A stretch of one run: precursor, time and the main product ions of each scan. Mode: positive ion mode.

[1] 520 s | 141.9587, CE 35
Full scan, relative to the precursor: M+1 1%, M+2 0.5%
98.0088:100 114.0358:11

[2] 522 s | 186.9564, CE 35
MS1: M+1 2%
145.9459:100 115.0759:28 142.9866:25 125.0606:22 97.0405:17 141.0936:9 129.0563:9 163.9572:8 168.9258:8 88.0580:4

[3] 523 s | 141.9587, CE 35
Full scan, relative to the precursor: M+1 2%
98.0208:100 114.0505:12

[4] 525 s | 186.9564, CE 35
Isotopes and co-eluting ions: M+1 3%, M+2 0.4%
145.9633:100 142.9891:30 114.9687:29 125.0515:23 97.0461:15 128.9701:11 163.9723:10 169.1077:7 141.0271:5 88.1138:4

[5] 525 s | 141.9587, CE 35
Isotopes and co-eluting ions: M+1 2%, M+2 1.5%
98.0034:100 114.0632:10

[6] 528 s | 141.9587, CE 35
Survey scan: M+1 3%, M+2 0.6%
98.0279:100 113.9988:11

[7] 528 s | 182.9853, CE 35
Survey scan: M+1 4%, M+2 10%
141.9910:100 139.0305:5 165.1608:4

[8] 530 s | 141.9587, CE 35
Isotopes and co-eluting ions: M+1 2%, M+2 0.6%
98.0662:100 113.9873:11

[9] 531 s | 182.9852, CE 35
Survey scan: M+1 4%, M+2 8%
141.9925:100 139.0835:5

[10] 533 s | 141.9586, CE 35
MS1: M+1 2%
98.0072:100 114.0151:10

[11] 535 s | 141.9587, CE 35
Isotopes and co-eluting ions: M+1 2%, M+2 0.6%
98.0480:100 114.1298:11

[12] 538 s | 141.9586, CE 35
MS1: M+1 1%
98.0357:100 114.0426:11

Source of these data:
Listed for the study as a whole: Physcomitrium patens, blank sample
Acquired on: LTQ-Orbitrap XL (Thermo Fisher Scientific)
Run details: strain: Gransden; tissue: gametophore; organism: Physcomitrium patens; treatment: control
Data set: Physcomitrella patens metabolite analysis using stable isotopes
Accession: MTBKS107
